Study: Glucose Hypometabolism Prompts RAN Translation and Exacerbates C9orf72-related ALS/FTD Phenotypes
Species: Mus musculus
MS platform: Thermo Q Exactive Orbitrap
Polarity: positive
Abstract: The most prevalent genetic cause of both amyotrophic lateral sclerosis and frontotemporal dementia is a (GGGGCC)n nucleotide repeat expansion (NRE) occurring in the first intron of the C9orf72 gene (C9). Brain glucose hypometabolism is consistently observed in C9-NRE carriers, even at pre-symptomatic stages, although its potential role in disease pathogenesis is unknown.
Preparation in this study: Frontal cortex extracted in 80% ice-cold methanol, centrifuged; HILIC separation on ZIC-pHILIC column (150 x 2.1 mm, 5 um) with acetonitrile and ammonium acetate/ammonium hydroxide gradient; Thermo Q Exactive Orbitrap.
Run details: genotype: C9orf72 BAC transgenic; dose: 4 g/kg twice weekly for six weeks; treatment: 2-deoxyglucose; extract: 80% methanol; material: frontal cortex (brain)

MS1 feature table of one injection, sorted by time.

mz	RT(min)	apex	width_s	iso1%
103.131	9.14	4.1e4	48	-
241.154	9.14	4.1e4	34	-
284.133	9.16	2.3e5	16	10
258.109	9.16	1.4e5	10	-
268.103	9.16	8.8e4	25	-
241.129	9.16	6.6e4	11	-
211.996	9.16	5.9e4	13	-
231.133	9.16	4.2e4	22	-
174.112	9.16	4.2e4	38	-
170.969	9.18	1.7e5	11	-
247.005	9.18	4.6e4	13	-
483.263	9.18	4.4e4	14	44
160.071	9.18	4.0e4	8	-
203.102	9.20	5.4e5	11	-
248.123	9.20	5.5e4	18	-
385.128	9.22	4.5e5	15	17
194.102	9.22	2.0e5	14	-
147.076	9.22	1.8e5	18	-
140.070	9.22	8.2e4	45	-
245.074	9.22	7.8e4	14	-
174.033	9.22	6.2e4	25	-
665.981	9.22	4.3e4	27	99
154.086	9.24	2.7e5	24	9
188.091	9.24	4.3e4	18	-
204.109	9.26	2.2e5	13	-
209.034	9.26	1.8e5	20	-
86.060	9.26	8.7e4	46	-
109.076	9.28	1.2e5	37	-
366.527	9.28	7.7e4	15	43
186.123	9.28	7.1e4	44	-
211.032	9.31	8.4e4	18	-
232.128	9.31	4.9e4	13	-
197.053	9.33	1.1e5	13	-
175.071	9.33	8.0e4	11	-
263.159	9.33	7.5e4	18	-
895.132	9.33	5.2e4	15	-
158.081	9.33	4.7e4	32	-
247.139	9.35	3.3e5	14	10
127.050	9.35	3.2e5	11	-
184.063	9.35	2.9e5	20	-
232.117	9.35	1.8e5	13	-
260.171	9.35	1.3e5	18	-
113.071	9.35	6.8e4	50	-
70.065	9.35	6.2e4	19	-
207.097	9.37	8.9e4	11	-
324.845	9.37	5.9e4	29	-
322.909	9.37	4.3e4	20	-
247.129	9.39	5.2e4	14	-
147.983	9.39	4.6e4	37	-
211.096	9.39	4.4e4	51	-
254.099	9.41	7.4e4	11	-
155.081	9.41	7.3e4	44	-
206.102	9.41	6.8e4	14	-
317.173	9.41	4.6e4	23	-
427.894	9.41	4.6e4	11	-
156.076	9.41	4.6e4	14	-
112.087	9.43	3.3e5	40	-
219.097	9.43	2.8e5	8	10
174.087	9.43	2.7e5	13	-
195.122	9.43	1.6e5	60	-
231.145	9.43	1.3e5	11	-
188.035	9.43	9.4e4	9	-
237.910	9.43	8.7e4	35	-
162.076	9.43	7.1e4	43	-
190.107	9.43	7.0e4	40	-
272.159	9.43	6.6e4	9	-
894.798	9.43	6.1e4	13	-
168.076	9.43	4.8e4	39	-
128.082	9.43	4.1e4	43	-
233.914	9.45	4.3e5	35	6
233.149	9.45	2.5e5	9	-
148.096	9.45	2.4e5	23	-
263.073	9.45	2.0e5	15	-
276.143	9.45	1.9e5	10	-
230.113	9.45	1.7e5	9	-
290.159	9.45	1.5e5	19	26
198.974	9.45	1.5e5	9	-
177.086	9.45	1.3e5	9	-
261.144	9.45	9.9e4	10	-
276.191	9.45	7.9e4	7	-
196.037	9.45	6.6e4	9	-
212.149	9.45	5.7e4	39	-
165.113	9.45	4.9e4	39	-
149.026	9.45	4.4e4	6	-
243.108	9.47	2.1e5	9	-
262.128	9.47	1.8e5	7	-
198.043	9.47	9.3e4	11	-
172.036	9.47	7.8e4	6	-
163.053	9.47	5.8e4	33	-
373.218	9.47	5.5e4	7	-
114.055	9.47	5.2e4	49	-
331.044	9.47	3.9e4	9	-
217.107	9.47	3.9e4	34	-
336.086	9.49	4.0e5	6	-
155.010	9.49	1.9e5	10	-
203.138	9.49	1.8e5	9	-
207.124	9.49	1.4e5	46	-
127.086	9.49	1.1e5	44	-
214.090	9.49	1.0e5	50	-
384.064	9.49	1.0e5	6	-
72.081	9.49	9.2e4	37	-
362.094	9.49	6.8e4	5	-
224.185	9.49	5.9e4	45	-
210.053	9.51	1.2e5	6	-
894.463	9.51	6.2e4	15	-
477.252	9.51	6.0e4	6	-
296.065	9.54	4.8e5	11	-
235.024	9.54	3.3e5	7	-
237.022	9.54	1.7e5	5	-
786.161	9.54	1.0e5	9	-
132.106	9.54	1.0e5	4	-
94.052	9.54	8.6e4	56	-
169.079	9.54	8.5e4	51	-
537.193	9.56	5.3e5	7	22
411.160	9.56	4.5e5	11	-
362.083	9.56	3.8e5	8	-
323.957	9.56	2.3e5	7	-
262.035	9.56	1.8e5	7	-
198.112	9.56	1.8e5	48	-
132.037	9.56	1.7e5	6	-
87.079	9.56	1.6e5	7	-
325.955	9.56	1.5e5	6	-
258.132	9.56	1.2e5	12	-
277.083	9.56	1.0e5	5	-
138.055	9.56	1.0e5	54	-
646.280	9.58	3.7e5	7	-
668.262	9.58	3.0e5	7	-
184.073	9.58	2.7e5	11	-
316.162	9.58	1.1e5	6	-
777.349	9.58	6.3e4	5	-
221.018	9.58	5.4e4	7	-
259.107	9.60	3.7e5	10	-
72.055	9.60	2.3e5	7	-
673.298	9.60	2.0e5	6	-
132.051	9.60	1.9e5	11	-
356.077	9.60	1.4e5	12	-
542.229	9.62	5.1e5	7	-
132.055	9.62	4.1e5	14	-
241.129	9.62	3.3e5	14	-
249.155	9.62	3.0e5	24	-
284.105	9.62	2.7e5	10	-
128.070	9.62	1.2e5	60	-
87.078	9.64	3.3e5	5	-
135.084	9.64	2.5e5	25	-
253.060	9.64	6.2e4	16	-
115.050	9.67	5.0e5	12	-
72.055	9.67	3.2e5	13	-
286.130	9.67	1.6e5	14	-
610.182	9.67	6.2e4	20	-
271.070	9.69	2.9e5	17	-
263.126	9.69	2.4e5	13	-
84.064	9.69	2.3e5	68	-
782.384	9.69	1.8e5	10	-
195.085	9.69	1.6e5	8	-
124.087	9.69	1.1e5	6	-
87.055	9.69	4.7e4	22	-
170.032	9.71	5.1e5	16	-
87.079	9.71	3.5e5	17	-
394.215	9.73	5.3e5	12	12
678.335	9.75	3.8e5	14	35
809.402	9.75	3.2e5	13	26
230.044	9.75	2.0e5	6	-
732.878	9.75	6.1e4	10	-
547.266	9.77	4.7e5	14	-
255.144	9.79	3.3e5	13	-
245.135	9.79	1.6e5	7	-
132.096	9.81	2.2e5	8	-
132.110	9.81	2.2e5	15	-
140.106	9.81	1.5e5	33	-
411.160	9.81	6.6e4	7	-
260.135	9.83	3.7e5	12	-
186.105	9.83	3.4e5	13	-
389.103	9.83	5.1e4	8	-
253.179	9.83	4.7e4	29	-
132.118	9.85	4.3e5	25	-
513.280	9.85	4.6e4	16	-
132.106	9.87	3.5e5	19	-
132.044	9.87	3.3e5	4	-
115.063	9.87	1.5e5	19	-
132.049	9.87	1.2e5	13	-
102.055	9.89	4.9e5	13	-
163.071	9.89	1.8e5	8	-
182.031	9.89	1.1e5	24	-
383.146	9.89	1.0e5	10	-
112.087	9.91	2.4e5	6	-
132.097	9.91	2.2e5	17	-
72.055	9.91	2.1e5	10	-
132.051	9.91	1.6e5	16	-
110.060	9.91	1.5e5	7	-
512.779	9.91	1.2e5	19	-
342.856	9.91	9.2e4	7	-
131.082	9.93	4.9e5	12	-
342.188	9.93	4.7e5	13	57
74.060	9.93	3.3e5	25	-
252.077	9.93	1.6e5	13	-
362.167	9.93	1.6e5	12	-
277.161	9.95	3.7e5	10	-
126.103	9.95	3.4e5	25	-
176.040	9.95	1.4e5	15	-
161.092	9.95	1.2e5	23	-
164.029	9.98	2.2e5	10	-
115.086	9.98	1.5e5	24	-
223.058	9.98	8.3e4	24	-
204.122	9.98	7.2e4	7	-
87.079	10.00	1.7e5	10	-
127.061	10.00	8.5e4	15	-
114.055	10.00	7.6e4	16	-
133.061	10.02	1.7e5	11	-
160.108	10.02	1.5e5	11	-
72.081	10.02	7.7e4	11	-
236.112	10.04	3.4e5	12	8
235.024	10.04	1.7e5	19	-
178.058	10.04	1.6e5	13	-
79.029	10.04	1.3e5	21	-
169.079	10.04	8.0e4	24	-
100.112	10.04	7.7e4	24	-
760.218	10.04	5.7e4	12	-
210.053	10.06	1.6e5	13	-
136.075	10.06	1.0e5	28	-
166.097	10.06	9.8e4	18	-
128.081	10.06	9.1e4	12	-
199.180	10.06	8.5e4	28	-
262.035	10.06	7.8e4	12	-
120.055	10.06	7.1e4	12	-
325.955	10.06	6.1e4	12	-
102.066	10.06	5.5e4	17	-
222.004	10.06	5.3e4	7	-
190.107	10.06	5.2e4	15	-
74.096	10.08	4.8e5	102	-
184.096	10.08	4.2e5	23	11
148.096	10.08	2.1e5	18	-
132.044	10.08	1.3e5	9	-
120.101	10.08	1.2e5	15	-
199.038	10.08	8.6e4	21	-
112.075	10.08	8.0e4	15	-
168.065	10.08	6.0e4	12	-
146.117	10.08	5.3e4	11	-
290.268	10.08	4.9e4	11	-
103.131	10.08	4.8e4	9	-
370.196	10.08	4.6e4	11	-
121.076	10.08	4.1e4	7	-
175.107	10.10	4.3e5	15	14
110.027	10.10	3.6e5	9	-
176.091	10.10	1.9e5	11	-
234.076	10.10	1.6e5	17	-
732.876	10.10	1.6e5	15	56
207.123	10.10	1.4e5	19	-
106.086	10.10	1.4e5	13	-
181.162	10.10	9.7e4	28	-
206.077	10.10	8.7e4	17	-
302.086	10.10	8.6e4	9	-
194.102	10.10	6.7e4	7	-
204.097	10.10	6.4e4	7	-
153.065	10.10	6.1e4	10	-
128.953	10.10	5.5e4	6	-
133.105	10.10	5.4e4	14	-
224.185	10.10	5.2e4	17	-
368.152	10.10	4.0e4	11	-
269.039	10.12	2.7e5	7	-
759.219	10.12	1.1e5	7	-
291.021	10.12	1.0e5	6	-
172.169	10.12	8.7e4	13	-
155.081	10.12	8.2e4	17	-
193.081	10.12	7.6e4	6	-
163.053	10.12	7.5e4	10	-
279.118	10.12	6.3e4	10	-
144.065	10.12	6.0e4	12	-
149.060	10.12	5.4e4	5	-
88.087	10.12	5.3e4	4	-
323.956	10.12	4.8e4	10	-
434.185	10.12	4.5e4	6	-
157.133	10.12	4.4e4	12	-
124.087	10.14	3.8e5	460	-
245.106	10.14	3.0e5	18	-
278.124	10.14	2.1e5	12	-
191.040	10.14	2.0e5	6	-
365.104	10.14	1.6e5	7	-
218.102	10.14	1.6e5	11	-
322.106	10.14	1.1e5	7	-
140.010	10.14	1.0e5	11	-
259.092	10.14	8.2e4	6	-
162.076	10.14	8.1e4	11	-
186.123	10.14	7.9e4	18	-
331.001	10.14	6.3e4	10	-
198.123	10.14	6.1e4	12	-
259.024	10.14	5.9e4	7	-
126.091	10.14	5.8e4	10	-
213.123	10.14	5.6e4	18	-
268.103	10.14	5.1e4	5	-
228.231	10.14	4.8e4	13	-
117.066	10.14	4.6e4	9	-
239.138	10.14	4.4e4	11	-
109.076	10.14	4.3e4	7	-
169.097	10.14	4.3e4	10	-
233.914	10.16	5.0e5	12	-
74.096	10.16	4.7e5	23	-
235.912	10.16	4.2e5	13	-
634.311	10.16	1.8e5	16	92
169.985	10.16	1.5e5	6	-
240.107	10.16	1.3e5	6	-
237.910	10.16	1.2e5	10	-
229.129	10.16	8.2e4	11	-
504.191	10.16	8.1e4	11	-
103.086	10.16	8.0e4	17	-
272.171	10.16	7.8e4	11	-
237.022	10.16	6.9e4	9	-
360.149	10.16	6.7e4	11	-
316.054	10.16	6.7e4	5	-
180.044	10.16	6.4e4	15	-
225.053	10.16	6.0e4	6	-
210.169	10.16	5.7e4	12	-
635.313	10.16	5.4e4	10	-
127.050	10.16	5.2e4	6	-
198.168	10.16	5.1e4	10	-
95.060	10.18	5.1e5	241	-
185.032	10.18	1.8e5	10	-
315.126	10.18	1.2e5	7	-
158.081	10.18	1.1e5	12	-
122.063	10.18	8.2e4	9	-
172.116	10.18	7.2e4	9	-
246.180	10.18	7.1e4	12	-
389.344	10.18	6.1e4	24	-
137.065	10.18	6.0e4	7	-
97.076	10.18	5.9e4	7	-
89.059	10.18	5.5e4	12	-
350.120	10.18	5.0e4	5	-
367.149	10.20	3.4e5	12	-
246.155	10.20	1.9e5	11	-
359.202	10.20	1.3e5	13	-
119.089	10.20	8.8e4	19	-
159.157	10.20	8.1e4	19	-
108.010	10.20	7.7e4	15	-
294.072	10.20	6.7e4	12	-
267.075	10.20	6.7e4	11	-
297.949	10.20	6.6e4	7	-
610.181	10.20	6.3e4	7	-
123.091	10.20	6.2e4	10	-
135.055	10.20	5.8e4	11	-
634.978	10.22	1.3e5	5	-
278.145	10.22	9.0e4	6	-
164.128	10.22	8.8e4	12	-
295.950	10.22	7.9e4	6	-
279.100	10.22	6.8e4	11	-
250.024	10.22	5.8e4	9	-
190.118	10.24	2.2e5	7	-
166.086	10.24	1.4e5	76	-
294.148	10.24	1.4e5	12	-
758.218	10.24	1.3e5	22	-
147.053	10.24	1.3e5	8	-
173.092	10.24	9.9e4	13	-
226.049	10.24	9.7e4	6	-
126.013	10.26	1.8e5	15	-
544.101	10.26	1.7e5	14	-
104.042	10.26	1.4e5	16	-
243.065	10.26	9.2e4	9	-
104.047	10.26	8.2e4	9	-
82.065	10.28	2.0e5	16	-
358.163	10.28	1.6e5	15	-
419.086	10.28	1.2e5	11	-
104.093	10.28	1.1e5	14	-
310.037	10.28	1.0e5	14	-
131.047	10.30	3.4e5	13	-
104.081	10.30	2.1e5	11	-
250.139	10.30	1.7e5	11	-
112.039	10.30	7.1e4	9	-
112.112	10.30	5.8e4	18	-
260.134	10.30	5.6e4	8	-
104.185	10.30	5.2e4	7	-
435.051	10.30	4.9e4	19	-
145.097	10.32	4.7e5	20	-
625.182	10.32	4.0e5	7	-
129.074	10.32	3.9e5	20	-
668.188	10.32	3.6e5	7	-
354.099	10.32	3.4e5	11	-
129.021	10.32	2.6e5	14	-
215.069	10.32	2.4e5	8	-
80.049	10.32	2.4e5	24	-
247.096	10.32	1.7e5	11	-
793.201	10.32	1.7e5	8	-
773.073	10.32	1.7e5	11	-
168.045	10.32	1.6e5	7	-
169.052	10.32	1.5e5	12	-
186.185	10.32	5.7e4	20	-
124.112	10.32	5.7e4	13	-
729.142	10.34	5.0e5	9	28
897.161	10.34	2.5e5	12	53
750.194	10.34	1.9e5	6	-
252.034	10.34	1.5e5	9	-
979.169	10.34	1.3e5	6	-
149.037	10.34	1.3e5	12	-
536.163	10.34	1.2e5	11	-
172.073	10.34	5.2e4	7	-
393.077	10.36	4.4e5	9	-
147.087	10.36	3.6e5	11	-
147.063	10.36	2.5e5	13	-
102.091	10.36	1.8e5	44	-
130.043	10.36	1.5e5	17	-
112.050	10.36	1.3e5	41	-
80.964	10.36	1.3e5	6	-
751.092	10.36	1.2e5	9	-
